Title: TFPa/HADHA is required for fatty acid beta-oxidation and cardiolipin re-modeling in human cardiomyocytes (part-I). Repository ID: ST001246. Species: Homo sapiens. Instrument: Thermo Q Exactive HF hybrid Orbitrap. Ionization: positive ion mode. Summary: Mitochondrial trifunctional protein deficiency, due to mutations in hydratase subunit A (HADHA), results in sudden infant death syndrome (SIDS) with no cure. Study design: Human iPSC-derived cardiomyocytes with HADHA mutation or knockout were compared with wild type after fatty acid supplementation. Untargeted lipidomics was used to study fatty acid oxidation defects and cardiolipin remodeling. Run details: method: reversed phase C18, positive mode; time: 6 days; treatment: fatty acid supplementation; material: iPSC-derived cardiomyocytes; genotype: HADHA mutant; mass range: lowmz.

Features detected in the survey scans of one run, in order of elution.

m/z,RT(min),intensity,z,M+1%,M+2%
149.0318,10.08,1.9e5,-,-,-
974.8168,10.09,9.8e5,1,90,33
213.1909,10.09,3.6e5,-,-,-
1018.8794,10.09,2.2e5,1,75,-
146.1539,10.09,1.5e5,-,-,-
256.8206,10.10,2.3e5,-,-,-
190.0499,10.10,2.2e5,-,-,-
953.7567,10.10,6.7e5,1,64,-
820.7393,10.10,5.0e5,1,53,12
180.1594,10.10,4.9e5,-,-,-
983.8822,10.10,1.9e5,-,-,-
683.6742,10.10,1.8e5,-,-,-
682.6707,10.11,2.5e5,-,-,-
826.6961,10.11,1.5e5,-,-,-
279.1735,10.12,2.9e5,-,-,-
198.8622,10.12,1.5e5,-,-,-
214.1011,10.12,9.5e5,-,-,-
130.1613,10.12,6.2e5,-,-,-
834.7541,10.13,2.0e5,1,30,-
853.7173,10.13,1.8e5,-,-,-
825.6939,10.14,2.1e5,-,-,-
930.8463,10.14,1.9e5,1,73,-
853.8479,10.15,3.0e5,-,-,-
214.9543,10.15,2.0e5,-,-,-
213.2315,10.15,1.9e5,-,-,-
170.0964,10.15,2.5e5,-,-,-
149.0308,10.15,2.1e5,-,-,-
279.1358,10.15,1.6e5,-,-,-
153.1386,10.16,2.2e5,-,-,-
214.1087,10.17,2.8e5,-,-,-
149.0162,10.17,2.2e5,-,-,-
860.7693,10.17,1.9e5,-,-,-
854.8509,10.17,1.7e5,1,81,-
887.7866,10.17,1.5e5,-,-,-
164.1362,10.17,4.0e5,-,-,-
214.0739,10.18,4.8e5,-,-,-
142.9964,10.18,1.8e5,-,-,-
277.9103,10.18,1.5e5,-,-,-
227.2063,10.19,2.9e5,-,-,-
480.3955,10.20,2.2e5,-,-,-
192.0735,10.20,1.8e5,-,-,-
943.8509,10.21,2.8e5,1,47,-
214.1053,10.22,4.4e5,-,-,-
945.7303,10.22,4.0e5,-,-,-
954.8454,10.22,3.6e5,-,-,-
879.7322,10.22,3.4e5,-,-,-
956.8607,10.22,3.3e5,-,-,-
906.7510,10.22,2.4e5,-,-,-
214.0690,10.22,2.3e5,-,-,-
750.5578,10.22,2.2e5,-,-,-
967.8511,10.22,1.9e5,-,-,-
279.1822,10.22,1.6e5,-,-,-
988.7180,10.22,1.5e5,1,93,-
919.7144,10.23,3.1e5,1,89,-
961.6990,10.23,1.6e5,-,-,-
946.7336,10.24,2.8e5,-,-,-
966.8458,10.24,2.2e5,-,-,-
213.2314,10.24,2.1e5,-,-,-
214.9531,10.24,1.8e5,-,-,-
994.8795,10.24,1.5e6,1,90,28
968.8643,10.24,1.1e6,1,80,28
1008.8948,10.24,9.5e5,1,77,32
905.7473,10.24,9.1e5,-,-,-
982.8790,10.24,8.9e5,1,64,20
1020.8944,10.24,7.4e5,1,69,-
980.8635,10.24,5.0e5,1,41,-
1034.9100,10.24,3.9e5,1,71,41
198.1766,10.24,2.4e5,-,-,-
231.1960,10.24,2.4e5,-,-,-
210.0841,10.24,2.3e5,-,-,-
971.7440,10.24,2.2e5,-,-,-
987.7141,10.24,2.2e5,-,-,-
224.6923,10.24,1.7e5,-,-,-
940.8294,10.24,1.6e5,1,44,-
369.3514,10.26,7.4e5,1,29,-
1000.8322,10.26,2.4e5,-,-,-
667.6218,10.26,1.8e5,-,-,-
801.6940,10.27,6.8e5,-,-,-
866.8163,10.27,4.0e5,1,70,-
130.1645,10.27,3.7e5,-,-,-
666.6183,10.27,2.4e5,-,-,-
1006.8778,10.27,1.8e5,1,48,-
1022.9012,10.27,1.8e5,-,-,-
214.0312,10.28,2.1e5,-,-,-
906.8470,10.29,9.4e5,1,57,-
802.6967,10.29,4.1e5,-,-,-
880.8303,10.29,3.5e5,1,44,-
981.7872,10.29,3.2e5,-,-,-
879.8171,10.29,2.3e5,-,-,-
165.1134,10.29,1.6e5,-,-,-
892.8325,10.32,1.6e6,1,58,21
843.6843,10.32,2.7e5,1,48,-
911.6828,10.32,2.2e5,1,63,70
908.8537,10.32,1.9e5,-,-,-
864.8014,10.32,1.8e5,-,-,-
205.6852,10.32,1.6e5,-,-,-
885.6686,10.32,1.5e5,-,-,-
932.8632,10.32,1.7e6,1,63,-
869.6990,10.32,4.8e5,1,59,-
905.8343,10.32,3.7e5,-,-,-
696.6864,10.32,2.4e5,1,58,-
891.8183,10.32,2.2e5,-,-,-
214.0703,10.32,2.0e5,-,-,-
210.3125,10.33,1.6e5,-,-,-
212.1885,10.35,4.1e5,-,-,-
938.7025,10.35,3.0e5,1,90,-
212.1951,10.35,2.5e5,-,-,-
200.1918,10.35,1.5e5,-,-,-
896.7190,10.36,3.8e5,1,63,-
882.7505,10.36,3.2e5,-,-,-
890.8148,10.36,3.0e5,-,-,-
577.5191,10.36,1.8e5,-,-,-
124.0869,10.36,4.5e5,-,-,-
480.3956,10.36,3.2e5,-,-,-
772.6814,10.36,2.5e5,-,-,-
938.8158,10.36,2.4e5,-,-,-
956.8620,10.37,5.1e5,-,-,-
931.8508,10.37,5.0e5,-,-,-
934.8704,10.37,4.5e5,-,-,-
218.6991,10.37,4.2e5,2,18,-
912.8000,10.37,2.6e5,1,73,-
212.4396,10.37,2.5e5,-,-,-
915.8102,10.37,2.1e5,-,-,-
218.6923,10.38,6.6e5,2,21,-
895.7155,10.38,6.6e5,-,-,-
904.8265,10.38,6.3e5,-,-,-
916.8342,10.38,5.2e5,1,50,-
218.9432,10.38,4.0e5,-,-,-
304.2118,10.38,3.1e5,-,-,-
419.3157,10.38,2.8e5,-,-,-
138.0913,10.38,2.7e5,-,-,-
192.0735,10.38,2.3e5,-,-,-
218.9498,10.38,2.3e5,-,-,-
575.5034,10.38,2.2e5,-,-,-
225.1960,10.38,4.8e5,2,15,-
937.6991,10.38,4.1e5,-,-,-
853.8481,10.38,2.3e5,-,-,-
887.7889,10.38,1.8e5,-,-,-
939.8190,10.38,1.6e5,-,-,-
971.8827,10.39,1.9e6,1,37,10
930.8476,10.39,8.0e5,-,-,-
225.4469,10.39,2.5e5,-,-,-
886.7846,10.39,1.7e5,-,-,-
225.4536,10.39,1.7e5,-,-,-
984.8947,10.40,1.6e6,1,73,23
963.7147,10.40,2.9e5,-,-,-
601.5191,10.40,2.5e5,-,-,-
214.1011,10.40,6.4e5,-,-,-
225.2031,10.40,2.6e5,-,-,-
1002.8485,10.41,1.4e6,1,75,28
921.7300,10.41,5.5e5,1,66,-
957.8673,10.41,4.6e5,-,-,-
854.8511,10.41,1.9e5,-,-,-
981.7873,10.42,4.7e5,1,86,-
956.7750,10.42,3.4e5,-,-,-
942.8447,10.42,3.1e5,-,-,-
964.7183,10.42,2.8e5,1,70,-
1008.8063,10.42,2.7e5,-,-,-
718.6502,10.42,1.9e5,-,-,-
663.4537,10.42,1.9e5,-,-,-
214.1015,10.43,8.1e5,-,-,-
371.3156,10.43,1.8e5,-,-,-
213.2307,10.43,1.9e5,-,-,-
1007.8028,10.44,2.6e5,-,-,-
772.6817,10.45,2.7e5,1,60,-
269.2262,10.45,2.4e5,-,-,-
780.7432,10.45,1.9e5,-,-,-
370.3547,10.45,1.9e5,-,-,-
149.0176,10.45,1.7e5,-,-,-
214.0704,10.45,2.7e5,-,-,-
214.1015,10.46,8.5e5,-,-,-
210.3128,10.46,1.5e5,-,-,-
227.2062,10.47,2.6e5,-,-,-
810.7545,10.48,1.8e5,-,-,-
214.1001,10.49,6.6e5,-,-,-
256.8206,10.49,1.7e5,-,-,-
129.1022,10.50,6.9e5,-,-,-
1028.8634,10.50,1.6e5,-,-,-
317.1147,10.51,3.7e5,1,15,-
239.2246,10.51,2.2e5,-,-,-
413.2660,10.51,1.8e6,1,34,-
836.7703,10.51,6.0e5,1,60,22
323.1965,10.51,5.0e5,-,-,-
279.1771,10.51,4.1e5,-,-,-
279.1735,10.51,2.7e5,-,-,-
579.2924,10.51,2.6e5,-,-,-
450.3580,10.51,1.8e5,-,-,-
841.7254,10.51,1.8e5,1,66,-
867.7409,10.52,2.7e5,-,-,-
208.8911,10.52,1.5e5,-,-,-
142.0038,10.53,2.3e5,-,-,-
214.1470,10.53,1.7e5,-,-,-
214.1015,10.53,8.0e5,-,-,-
436.3419,10.53,2.7e5,-,-,-
325.2203,10.53,2.5e5,-,-,-
893.7566,10.53,1.7e5,-,-,-
301.1945,10.54,2.4e5,-,-,-
1010.9111,10.55,9.7e5,1,72,28
862.7858,10.55,7.5e5,1,67,18
710.7013,10.55,3.2e5,1,45,-
192.0734,10.55,2.4e5,-,-,-
973.7599,10.55,2.1e5,1,72,-
868.7444,10.55,2.0e5,-,-,-
994.8761,10.55,1.9e5,-,-,-
1008.8944,10.55,1.6e5,1,80,-
969.8656,10.55,1.6e5,-,-,-
996.8950,10.56,1.5e6,-,-,-
1022.9106,10.56,9.1e5,1,68,30
944.8635,10.56,6.2e5,-,-,-
1036.9251,10.56,5.4e5,1,68,33
279.1410,10.56,4.9e5,-,-,-
998.9027,10.56,4.1e5,1,34,-
279.1447,10.56,4.0e5,-,-,-
265.1435,10.56,3.9e5,-,-,-
982.8780,10.56,3.9e5,1,54,-
226.9512,10.56,3.7e5,-,-,-
959.8808,10.56,3.1e5,-,-,-
149.0163,10.56,2.7e5,-,-,-
338.3416,10.56,2.4e5,-,-,-
132.1656,10.56,2.3e5,-,-,-
904.8163,10.56,1.8e5,-,-,-
465.3766,10.56,1.7e5,-,-,-
986.9012,10.56,2.6e5,-,-,-
908.7655,10.56,2.4e5,-,-,-
963.7155,10.56,2.1e5,-,-,-
225.1961,10.56,1.8e5,-,-,-
214.9525,10.56,1.7e5,-,-,-
888.8008,10.57,5.0e5,1,68,30
214.1052,10.57,3.3e5,-,-,-
946.8693,10.57,1.8e5,-,-,-
881.8801,10.57,1.6e5,-,-,-
997.8984,10.58,1.0e6,-,-,-
877.7952,10.58,3.7e5,-,-,-
947.7449,10.58,3.6e5,1,72,-
956.8585,10.58,3.6e5,1,66,-
934.7805,10.58,2.6e5,-,-,-
214.1086,10.58,2.4e5,-,-,-
750.5581,10.58,2.2e5,-,-,-
989.7297,10.58,2.1e5,-,-,-
916.8277,10.58,1.5e5,-,-,-
158.1538,10.59,2.1e5,-,-,-
218.0844,10.59,2.0e5,-,-,-
214.1013,10.60,8.7e5,-,-,-
219.0475,10.60,6.2e5,1,12,-
187.1261,10.61,1.5e5,-,-,-
130.1647,10.62,3.1e5,-,-,-
214.1455,10.62,1.5e5,-,-,-
435.3215,10.62,2.8e5,1,22,-
981.8596,10.62,2.6e5,-,-,-
218.9197,10.62,1.7e5,-,-,-
371.2401,10.62,1.6e5,-,-,-
990.7331,10.62,1.6e5,-,-,-
216.9227,10.63,3.9e5,-,-,-
579.2925,10.63,1.7e5,-,-,-
983.8030,10.63,6.0e5,1,84,27
304.2082,10.63,2.1e5,-,-,-
1048.9263,10.63,1.8e5,1,44,-
1062.9408,10.63,1.6e5,-,-,-
213.2314,10.65,2.3e5,-,-,-
217.9676,10.65,1.6e5,-,-,-
210.0582,10.66,2.4e5,-,-,-
214.9526,10.66,2.3e5,-,-,-
913.7606,10.66,1.9e5,1,78,-
214.0312,10.66,1.9e5,-,-,-
210.3144,10.66,1.6e5,-,-,-
908.8077,10.66,4.9e5,-,-,-
919.7722,10.66,1.5e5,-,-,-
968.8617,10.67,2.6e5,-,-,-
908.8599,10.68,9.0e5,1,55,21
909.8098,10.68,4.8e5,1,43,-
231.7002,10.68,1.9e5,-,-,-
914.8162,10.69,9.8e5,1,71,26
907.8491,10.69,7.0e5,-,-,-
871.7148,10.69,5.1e5,1,60,-
913.6987,10.69,3.4e5,-,-,-
923.7335,10.69,2.8e5,-,-,-
206.1890,10.69,2.5e5,-,-,-
935.8826,10.69,1.9e6,-,-,-
940.8316,10.69,8.4e5,1,70,36
892.8314,10.69,5.3e5,-,-,-
940.7165,10.69,1.9e5,-,-,-
186.0531,10.69,1.6e5,-,-,-
551.5028,10.71,1.2e6,1,46,-
578.5220,10.71,7.9e5,-,-,-
923.8715,10.71,6.2e5,-,-,-
963.9048,10.71,3.2e5,-,-,-
893.8339,10.71,3.6e5,-,-,-
668.6340,10.72,6.0e5,1,58,-
304.2123,10.72,5.2e5,-,-,-
212.6924,10.73,1.7e6,2,15,-
219.4469,10.73,1.7e6,-,-,-
932.8620,10.73,1.5e6,-,-,-
603.5344,10.73,1.1e6,-,-,-
212.6989,10.73,1.1e6,-,-,-
212.9432,10.73,9.4e5,-,-,-
219.4538,10.73,9.4e5,-,-,-
936.8850,10.73,8.0e5,-,-,-
212.9497,10.73,6.2e5,-,-,-
304.2077,10.73,5.9e5,-,-,-
891.8127,10.73,5.5e5,-,-,-
219.2031,10.74,1.5e6,2,18,-
1004.8629,10.74,1.3e6,1,71,46
959.8822,10.74,5.0e5,-,-,-
918.8447,10.74,6.3e5,1,68,-
903.7153,10.74,5.5e5,-,-,-
350.2541,10.74,3.7e5,-,-,-
225.6998,10.75,1.5e6,2,23,-
933.8666,10.75,9.8e5,-,-,-
897.7302,10.75,9.2e5,1,43,-
225.9506,10.75,9.1e5,-,-,-
225.7071,10.75,7.8e5,-,-,-
917.8278,10.75,6.3e5,-,-,-
604.5385,10.75,5.9e5,-,-,-
225.9577,10.75,5.6e5,-,-,-
195.1227,10.75,4.4e5,-,-,-
939.7152,10.75,3.3e5,-,-,-
943.8433,10.75,1.8e5,-,-,-
214.1003,10.76,7.3e5,-,-,-
144.1382,10.78,1.7e5,-,-,-
958.8790,10.79,9.0e5,-,-,-
910.8239,10.79,7.2e5,1,84,27
884.8064,10.79,6.9e5,1,71,-
923.7464,10.79,6.2e5,1,63,31
944.8624,10.79,5.1e5,1,44,-
1030.8788,10.79,4.3e5,1,52,46
724.7180,10.79,4.0e5,-,-,-
858.7912,10.79,3.6e5,-,-,-
859.7938,10.79,3.2e5,-,-,-
965.7304,10.79,3.1e5,1,86,69
124.0870,10.80,3.3e5,-,-,-
915.7758,10.80,2.1e5,-,-,-
1009.8181,10.80,1.8e5,-,-,-
196.1591,10.80,1.5e5,-,-,-
214.1014,10.81,1.0e6,-,-,-
151.0302,10.81,1.7e5,-,-,-
247.1665,10.81,3.0e5,-,-,-
966.8467,10.81,1.6e5,-,-,-
144.1747,10.82,9.0e5,-,-,-
152.0473,10.82,2.1e5,-,-,-
832.7750,10.82,1.9e5,-,-,-
983.8040,10.83,2.9e5,1,67,-
957.7886,10.83,2.1e5,1,73,-
214.0735,10.84,4.0e5,-,-,-
214.9527,10.85,2.1e5,-,-,-
132.1657,10.85,1.9e5,-,-,-
949.7617,10.86,4.3e5,-,-,-
720.6651,10.86,3.6e5,-,-,-
210.0842,10.86,2.5e5,-,-,-
1012.9261,10.87,1.5e6,-,-,-
991.7466,10.87,2.8e5,1,68,61
782.7588,10.87,1.7e5,-,-,-
149.0302,10.87,2.3e5,-,-,-
950.7657,10.88,2.9e5,1,52,-
279.1735,10.88,2.4e5,-,-,-
1017.7631,10.88,2.0e5,-,-,-
1038.9422,10.89,8.8e5,-,-,-
1013.9297,10.89,8.6e5,1,48,-
984.8943,10.89,5.8e5,1,55,-
808.7755,10.89,5.2e5,1,69,-
983.8771,10.89,4.5e5,-,-,-
838.7863,10.89,3.8e5,1,45,-
975.7770,10.89,3.4e5,1,59,-
232.2038,10.89,2.8e5,-,-,-
970.8781,10.89,2.6e5,1,65,-
996.8926,10.89,2.3e5,-,-,-
232.4548,10.89,1.9e5,-,-,-
232.2110,10.89,1.9e5,-,-,-
874.7880,10.89,1.5e6,1,60,-
1024.9267,10.89,1.3e6,1,70,33
939.9110,10.89,8.4e5,1,70,-
953.9264,10.89,4.6e5,-,-,-
1010.9104,10.89,3.4e5,1,51,-
1040.9485,10.89,2.5e5,-,-,-
892.8230,10.89,2.5e5,-,-,-
238.7077,10.89,2.2e5,-,-,-
897.8609,10.89,1.9e5,1,42,-
866.8090,10.89,1.7e5,-,-,-
563.5397,10.89,1.6e5,-,-,-
925.8946,10.89,1.5e5,-,-,-
813.7300,10.89,1.5e5,1,55,-
1018.7657,10.90,1.6e5,-,-,-
864.8010,10.92,1.1e6,1,59,-
860.8067,10.92,9.7e5,1,55,-
982.8710,10.92,9.5e5,-,-,-
891.8198,10.92,7.0e5,-,-,-
1039.9460,10.92,6.0e5,-,-,-
868.8266,10.92,4.5e5,-,-,-
238.9586,10.92,1.5e5,-,-,-
834.7913,10.92,1.0e6,1,64,-
839.7463,10.92,4.2e5,1,58,-
895.7726,10.92,3.0e5,-,-,-
904.8699,10.92,1.5e5,1,40,-
198.1766,10.93,2.2e5,-,-,-
890.8159,10.94,9.0e5,-,-,-
862.8132,10.94,2.2e5,-,-,-
224.2008,10.94,2.2e5,-,-,-
214.1478,10.94,2.0e5,-,-,-
138.1277,10.94,1.5e5,-,-,-
214.1014,10.94,7.5e5,-,-,-
916.8313,10.94,4.6e5,1,65,30
